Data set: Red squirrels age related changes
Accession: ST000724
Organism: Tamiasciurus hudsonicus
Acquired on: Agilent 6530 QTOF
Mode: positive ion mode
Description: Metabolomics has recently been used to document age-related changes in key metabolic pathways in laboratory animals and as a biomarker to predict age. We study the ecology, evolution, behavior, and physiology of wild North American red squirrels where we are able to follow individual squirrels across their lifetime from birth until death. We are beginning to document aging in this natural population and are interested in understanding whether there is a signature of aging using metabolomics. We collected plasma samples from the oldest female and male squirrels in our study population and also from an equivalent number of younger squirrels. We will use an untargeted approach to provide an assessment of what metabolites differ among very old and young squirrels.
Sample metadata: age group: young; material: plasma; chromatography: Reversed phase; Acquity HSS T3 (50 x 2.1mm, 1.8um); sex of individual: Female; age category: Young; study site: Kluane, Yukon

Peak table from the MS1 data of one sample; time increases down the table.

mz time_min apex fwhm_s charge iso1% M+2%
207.136 13.18 3.0e3 6 - - -
225.111 13.19 7.4e3 5 1 12 -
314.233 13.19 6.6e3 5 1 26 -
185.117 13.19 3.4e3 6 - - -
409.183 13.20 2.9e3 4 - - -
143.960 13.25 5.3e3 90 - - -
184.991 13.25 4.8e3 24 - - -
97.969 13.28 5.3e3 258 - - -
376.191 13.30 3.4e3 5 1 28 -
245.072 13.30 2.7e3 5 - - -
166.087 13.33 7.0e3 6 - - -
237.115 13.35 3.1e3 3 - - -
181.121 13.35 2.8e3 5 - - -
236.127 13.38 3.0e3 5 - - -
359.173 13.40 3.3e3 5 1 24 -
394.207 13.40 2.7e3 5 1 27 -
199.076 13.43 2.3e3 6 - - -
389.231 13.58 3.5e3 6 1 27 13
144.137 13.60 2.3e3 6 - - -
361.202 13.60 1.2e4 5 1 24 7
383.185 13.60 4.1e3 7 1 24 -
158.009 13.69 2.6e3 4 - - -
183.138 13.70 2.9e3 6 - - -
236.072 13.71 1.1e4 4 - - -
214.090 13.71 8.4e3 5 1 18 -
223.131 13.71 6.9e3 5 - - -
357.129 13.73 4.0e3 5 - - -
277.041 13.74 1.1e4 6 1 22 -
339.091 13.74 8.6e3 4 1 21 -
380.118 13.74 7.2e3 4 1 29 7
190.563 13.74 6.0e3 4 2 25 -
287.048 13.74 5.8e3 6 - - -
139.019 13.74 5.7e3 6 - - -
276.055 13.74 5.5e3 7 - - -
396.090 13.74 3.7e3 5 - - -
289.051 13.74 3.3e3 6 - - -
355.062 13.74 2.4e3 5 1 34 -
489.159 13.74 2.3e3 4 1 37 -
230.050 13.75 1.5e4 6 1 13 -
151.076 13.75 1.3e4 5 1 11 -
97.989 13.75 8.5e3 7 - - -
189.023 13.75 5.4e3 6 - - -
253.066 13.75 4.0e3 7 - - -
227.067 13.75 2.4e3 5 - - -
271.078 13.75 2.3e3 7 - - -
235.028 13.76 6.8e3 6 - - -
209.116 13.76 6.7e3 6 - - -
136.043 13.76 6.3e3 7 - - -
165.091 13.76 2.5e3 8 - - -
187.133 13.76 3.1e3 5 1 19 -
180.103 13.76 2.9e3 5 - - -
211.131 13.78 2.7e3 5 - - -
194.118 13.86 2.4e3 72 - - -
261.112 13.86 2.3e3 4 - - -
185.118 13.93 7.6e3 5 1 13 -
203.128 13.93 3.1e3 5 - - -
143.960 14.01 5.3e3 56 - - -
211.131 14.04 2.5e3 22 - - -
747.409 14.05 5.9e3 4 1 51 20
447.170 14.05 2.9e3 5 1 30 -
249.114 14.06 3.9e3 5 - - -
223.130 14.07 4.4e3 6 - - -
305.137 14.09 3.1e3 6 1 17 -
186.986 14.15 2.3e3 48 - - -
451.195 14.16 3.8e3 5 1 25 -
275.126 14.24 3.1e3 4 1 20 -
209.118 14.34 3.0e3 8 - - -
241.142 14.35 6.0e3 6 1 14 -
179.106 14.36 2.3e3 6 - - -
252.159 14.36 3.2e3 4 - - -
231.144 14.37 2.6e3 5 - - -
230.176 14.37 2.4e3 6 - - -
248.168 14.38 1.2e4 5 1 19 7
277.110 14.40 2.6e3 3 - - -
163.112 14.46 1.3e4 6 1 15 -
462.268 14.50 6.0e3 6 1 30 -
143.963 14.56 5.3e3 4 - - -
213.147 14.60 5.7e3 6 - - -
379.213 14.61 3.6e3 6 1 26 -
349.202 14.61 2.4e3 5 1 26 -
265.110 14.64 5.2e3 4 - - -
268.188 14.65 4.0e3 7 1 18 -
236.163 14.66 2.7e3 6 - - -
214.180 14.66 4.9e3 7 1 19 -
268.189 14.66 4.1e3 5 1 18 -
253.142 14.66 2.6e3 6 - - -
421.274 14.68 2.4e3 5 1 39 -
691.331 14.68 2.3e3 5 1 45 13
223.133 14.70 6.4e3 6 - - -
263.126 14.71 1.4e4 5 1 16 -
241.144 14.71 8.0e3 5 1 15 -
261.111 14.71 9.7e3 6 1 18 -
601.246 14.72 2.8e3 4 1 38 -
129.985 14.77 2.3e3 17 - - -
358.259 14.78 8.0e3 5 1 22 -
59.050 14.81 4.6e3 7 - - -
265.107 14.81 7.7e3 5 1 16 -
191.164 14.81 7.1e3 7 - - -
245.080 14.82 1.1e4 5 1 18 -
149.021 14.82 7.2e3 5 - - -
223.099 14.82 4.4e3 6 - - -
140.994 14.82 2.5e3 6 - - -
115.112 14.83 3.4e3 7 1 16 -
214.133 14.85 5.2e3 3 - - -
238.179 14.86 6.5e3 5 - - -
216.196 14.86 6.2e3 5 - - -
149.006 14.94 2.7e3 5 - - -
149.004 15.01 2.7e3 11 - - -
209.117 15.02 3.0e3 5 - - -
209.120 15.04 2.9e3 8 - - -
199.134 15.10 5.8e3 5 - - -
239.127 15.11 1.1e4 5 1 14 -
233.152 15.14 6.0e3 5 1 23 -
223.101 15.16 3.6e3 4 - - -
149.010 15.16 2.3e3 4 - - -
177.055 15.16 6.7e3 5 - - -
347.187 15.21 4.5e3 5 1 23 -
331.085 15.21 3.6e3 5 1 30 -
129.982 15.21 2.3e3 6 - - -
315.113 15.22 9.2e3 5 - - -
231.160 15.22 8.8e3 5 1 13 -
135.057 15.22 6.9e3 6 - - -
248.187 15.22 5.8e3 4 - - -
195.137 15.22 3.2e3 5 1 20 -
250.134 15.22 2.4e3 4 2 41 -
361.202 15.22 2.3e3 7 - - -
153.127 15.22 2.3e3 8 - - -
316.110 15.23 2.4e3 3 - - -
149.005 15.28 2.7e3 5 - - -
364.198 15.33 3.7e3 3 1 29 -
187.096 15.33 3.6e3 5 - - -
362.254 15.35 8.8e3 6 1 24 -
289.144 15.41 3.2e3 10 - - -
180.136 15.44 1.2e4 5 1 13 -
223.130 15.46 2.3e3 10 - - -
233.153 15.46 5.7e3 5 1 22 -
255.158 15.46 4.0e3 7 1 11 -
140.994 15.46 2.3e3 10 - - -
291.158 15.47 6.6e3 6 1 20 -
143.963 15.47 6.0e3 5 - - -
251.163 15.47 3.2e3 5 - - -
271.154 15.52 2.8e3 7 - - -
305.140 15.52 2.7e3 7 1 29 -
143.996 15.52 2.6e3 5 - - -
158.008 15.53 3.4e3 288 - - -
293.141 15.53 2.9e3 4 - - -
207.136 15.56 3.8e3 5 1 17 -
250.142 15.59 3.1e3 4 - - -
347.223 15.62 7.7e3 5 1 26 -
369.204 15.62 4.1e3 5 1 26 -
249.149 15.62 3.3e3 7 - - -
328.249 15.64 1.5e4 5 1 24 4
307.153 15.64 3.2e3 5 1 27 -
361.202 15.70 2.7e3 8 - - -
201.091 15.71 2.8e3 3 - - -
186.985 15.71 2.7e3 69 - - -
251.128 15.72 3.0e3 6 - - -
143.992 15.75 2.9e3 4 - - -
923.013 15.76 2.5e3 377 - - -
465.175 15.77 2.6e3 5 1 25 14
315.136 15.81 4.2e3 5 - - -
235.162 15.84 5.0e3 5 - - -
140.991 15.90 2.3e3 8 - - -
107.029 15.91 3.5e3 578 - - -
369.204 15.91 2.4e3 5 - - -
347.222 15.91 4.4e3 5 1 28 -
359.197 15.92 1.2e4 5 1 27 5
149.004 15.92 3.3e3 195 - - -
272.187 15.93 5.8e3 5 - - -
274.184 15.94 9.5e3 5 1 21 7
237.147 15.97 4.1e3 6 - - -
223.133 16.07 7.4e3 7 - - -
245.115 16.07 5.5e3 5 - - -
209.117 16.07 4.0e3 6 - - -
271.087 16.07 5.6e3 5 - - -
133.558 16.07 3.0e3 5 - - -
295.189 16.09 3.2e3 8 1 24 -
277.143 16.11 8.3e3 5 1 20 -
255.164 16.11 5.2e3 3 - - -
527.210 16.15 3.7e3 4 - - -
185.153 16.15 2.4e3 8 - - -
275.129 16.15 2.3e3 6 - - -
197.154 16.16 3.6e3 7 - - -
207.137 16.16 3.5e3 7 - - -
237.147 16.17 1.2e4 6 - - -
215.164 16.17 3.1e3 5 - - -
571.237 16.19 1.3e4 4 1 29 8
281.173 16.20 5.2e3 6 - - -
274.184 16.22 2.5e3 6 - - -
143.998 16.25 2.8e3 5 - - -
182.985 16.28 1.1e4 655 - - -
348.275 16.28 8.2e3 5 1 22 -
143.960 16.35 7.0e3 136 - - -
183.079 16.35 3.0e3 7 - - -
140.988 16.35 2.4e3 5 - - -
237.147 16.36 5.5e3 12 - - -
403.263 16.37 2.8e3 5 1 32 -
129.983 16.37 2.5e3 58 - - -
183.137 16.37 2.4e3 7 - - -
515.299 16.37 6.9e3 5 1 35 8
421.273 16.37 6.5e3 5 1 27 10
235.167 16.37 2.4e3 7 - - -
777.693 16.41 6.2e3 5 1 20 -
143.992 16.41 3.0e3 9 - - -
186.985 16.46 2.9e3 79 - - -
143.994 16.51 2.9e3 5 - - -
143.962 16.55 6.6e3 4 - - -
171.138 16.56 2.4e3 6 - - -
153.128 16.57 2.3e3 7 1 15 -
277.180 16.58 5.6e3 5 1 20 -
299.162 16.58 3.6e3 4 - - -
193.120 16.58 3.6e3 6 - - -
375.109 16.61 3.6e3 5 1 21 -
143.959 16.62 7.3e3 13 - - -
387.181 16.64 1.3e4 5 1 28 7
342.266 16.64 2.9e3 6 - - -
404.207 16.65 7.1e3 5 1 30 -
330.264 16.65 3.8e3 9 1 24 -
172.977 16.67 1.3e4 679 - - -
140.993 16.67 2.4e3 6 - - -
223.167 16.68 6.4e3 4 - - -
143.996 16.71 2.9e3 5 - - -
167.076 16.72 2.5e3 6 2 22 -
195.138 16.73 1.1e4 5 1 14 -
227.165 16.73 8.3e3 5 1 15 -
235.132 16.73 5.6e3 5 1 20 -
253.144 16.74 3.7e3 5 - - -
213.149 16.75 4.0e3 5 - - -
240.069 16.76 2.8e3 6 - - -
401.247 16.77 6.1e3 5 1 29 13
271.088 16.77 3.9e3 6 1 19 -
224.120 16.77 3.2e3 5 - - -
277.142 16.78 1.1e4 5 1 19 -
194.118 16.78 1.1e4 6 - - -
255.160 16.78 6.9e3 5 1 17 -
251.165 16.82 1.3e4 6 1 19 -
201.185 16.82 4.5e3 8 - - -
127.547 16.82 2.4e3 5 - - -
661.355 16.83 2.6e3 5 1 39 11
197.095 16.84 7.5e3 5 1 18 -
183.173 16.84 2.4e3 9 - - -
603.354 16.84 2.4e3 5 1 45 -
140.993 16.85 2.5e3 8 - - -
143.963 16.87 7.2e3 15 - - -
279.158 16.88 4.6e3 5 - - -
249.151 16.88 3.2e3 5 - - -
140.987 16.88 2.5e3 8 - - -
231.139 16.89 1.1e4 5 1 21 -
235.135 16.90 3.6e3 7 - - -
223.167 16.95 8.9e3 4 - - -
143.960 16.96 6.7e3 6 - - -
353.231 16.96 3.7e3 6 1 24 -
143.997 16.96 3.1e3 5 - - -
221.151 16.99 2.6e3 5 - - -
367.175 17.02 5.8e3 6 - - -
239.151 17.06 2.3e3 5 - - -
237.148 17.09 2.7e3 9 - - -
227.165 17.09 2.5e3 6 - - -
415.234 17.10 2.3e3 4 1 26 -
129.982 17.11 2.6e3 40 - - -
350.987 17.11 2.3e3 8 - - -
235.135 17.12 3.0e3 6 - - -
289.143 17.12 2.6e3 5 1 28 -
383.170 17.15 3.4e3 12 - - -
257.173 17.17 5.8e3 4 1 17 -
223.167 17.17 8.0e3 5 - - -
201.184 17.17 4.0e3 6 1 18 -
140.986 17.17 2.4e3 6 - - -
274.274 17.19 1.1e4 6 1 21 -
275.127 17.20 3.7e3 4 - - -
168.983 17.20 3.2e3 553 - - -
221.122 17.20 2.8e3 4 - - -
353.230 17.22 3.1e3 8 1 30 -
259.095 17.22 2.8e3 4 - - -
239.162 17.24 3.8e3 5 1 17 -
199.170 17.24 3.0e3 5 1 14 -
276.200 17.27 8.8e3 5 1 21 -
207.137 17.27 3.5e3 8 - - -
185.153 17.27 3.0e3 7 - - -
272.258 17.29 2.5e3 4 - - -
193.122 17.31 3.1e3 7 - - -
193.125 17.32 2.4e3 6 - - -
299.184 17.33 3.5e3 5 - - -
349.202 17.33 3.2e3 6 1 28 29
318.300 17.33 2.6e3 5 1 24 -
371.184 17.36 3.3e3 4 - - -
129.983 17.36 2.4e3 13 - - -
335.192 17.38 3.2e3 6 1 19 -
343.177 17.47 3.7e3 10 1 26 -
223.167 17.48 1.1e4 5 - - -
230.248 17.48 7.7e3 5 1 19 -
201.185 17.49 4.4e3 5 - - -
183.174 17.49 3.2e3 6 - - -
134.565 17.50 6.0e3 6 - - -
268.123 17.50 3.7e3 6 - - -
273.102 17.51 9.9e3 5 1 18 -
155.078 17.51 3.4e3 5 2 18 -
315.116 17.51 2.7e3 5 - - -
214.253 17.52 2.5e3 9 - - -
231.613 17.52 3.4e3 4 2 34 -
149.060 17.54 1.1e4 6 1 13 -
279.057 17.54 4.9e3 4 - - -
137.542 17.54 2.7e3 5 - - -
312.069 17.54 2.6e3 6 - - -
158.055 17.55 1.3e4 6 2 22 -
234.589 17.55 5.9e3 4 2 32 -
279.055 17.55 5.7e3 7 - - -
217.085 17.55 5.1e3 5 - - -
326.046 17.55 2.6e3 5 - - -
193.122 17.56 3.0e3 8 - - -
277.179 17.58 3.4e3 5 1 20 -
317.182 17.59 3.9e3 5 - - -
249.152 17.59 3.1e3 3 - - -
127.028 17.59 2.3e3 6 - - -
290.270 17.61 1.3e4 5 1 22 -
386.291 17.61 1.1e4 5 1 24 -
274.274 17.62 3.5e3 6 - - -
311.216 17.63 2.4e3 3 - - -
390.286 17.64 8.6e3 6 1 29 -
334.296 17.67 3.6e3 4 - - -
409.165 17.67 2.9e3 5 1 28 -
186.985 17.68 3.2e3 57 - - -
142.966 17.72 5.5e3 406 - - -
237.150 17.72 2.3e3 6 - - -
307.189 17.72 4.6e3 5 1 18 -
194.149 17.73 4.1e3 2 - - -
541.227 17.74 9.5e3 4 1 30 7
249.183 17.74 5.3e3 6 1 20 -
227.200 17.75 2.8e3 5 1 26 -
97.969 17.77 6.5e3 441 - - -
143.960 17.81 7.6e3 9 - - -
140.994 17.82 2.8e3 10 - - -
344.281 17.83 1.5e4 5 1 22 4
295.191 17.83 6.9e3 6 1 22 -
317.180 17.84 4.4e3 5 - - -
273.181 17.86 3.5e3 4 - - -
289.143 17.86 2.7e3 5 - - -
288.290 17.87 3.3e3 5 - - -
230.248 17.88 6.9e3 7 - - -
140.963 17.89 2.3e3 7 - - -
142.966 17.91 4.9e3 33 - - -
235.168 17.92 2.6e3 7 1 20 -
743.311 17.92 5.0e3 4 1 39 12
275.163 17.92 3.8e3 6 - - -
223.135 17.94 2.7e3 3 - - -
233.154 17.97 6.2e3 5 1 18 -
271.134 17.97 3.6e3 5 1 18 -
139.966 17.97 3.4e3 538 - - -
269.176 17.97 7.4e3 5 - - -
249.160 17.97 2.8e3 4 - - -
251.164 17.98 6.6e3 5 1 20 -
344.226 17.99 4.9e3 6 1 27 -
221.152 17.99 4.5e3 5 1 19 -
435.290 18.02 5.9e3 5 1 34 -
820.830 18.03 1.2e4 5 2 56 -
824.822 18.03 8.5e3 6 2 55 -
453.301 18.03 3.8e3 5 1 33 -
660.259 18.03 2.3e3 5 - - -
820.581 18.04 9.5e3 6 2 95 -
519.330 18.04 7.9e3 5 1 35 8
820.331 18.04 5.4e3 6 - - -
409.259 18.04 5.2e3 5 1 32 -
824.322 18.04 4.8e3 6 - - -
479.337 18.04 4.7e3 5 - - -
828.563 18.04 4.6e3 5 2 70 -
828.317 18.04 3.8e3 5 2 122 -
660.062 18.04 3.3e3 6 - - -
824.573 18.05 7.7e3 6 2 90 -
659.859 18.05 3.3e3 5 - - -
368.280 18.05 2.7e3 5 - - -
356.281 18.07 3.0e3 5 - - -
209.154 18.09 2.4e3 9 - - -
231.136 18.10 4.8e3 7 1 22 -
280.190 18.10 3.7e3 4 - - -
258.208 18.10 2.4e3 5 - - -
267.161 18.13 3.4e3 5 - - -
140.990 18.13 2.8e3 6 - - -
283.190 18.14 3.8e3 4 1 20 -
261.185 18.14 3.6e3 5 - - -
344.280 18.14 3.0e3 6 - - -
225.185 18.14 2.6e3 3 - - -
129.128 18.15 2.7e3 5 - - -
241.179 18.16 3.8e3 5 - - -
253.176 18.16 2.5e3 4 - - -
111.118 18.16 2.4e3 5 - - -
281.175 18.17 5.9e3 6 1 15 -
269.211 18.17 4.1e3 5 - - -
251.164 18.20 2.5e3 6 - - -
140.994 18.23 3.0e3 16 - - -
225.147 18.27 8.0e3 5 1 16 -
954.919 18.30 2.4e3 12 - - -
237.151 18.31 3.5e3 2 - - -
357.206 18.31 3.4e3 6 1 29 -
235.135 18.32 7.9e3 5 1 15 -
289.143 18.32 1.0e4 5 1 15 -
315.125 18.32 3.1e3 5 1 23 -
149.060 18.33 7.0e3 5 1 12 -
267.163 18.33 2.7e3 5 - - -
111.118 18.34 6.2e3 5 1 8 -
199.170 18.34 5.7e3 5 1 21 -
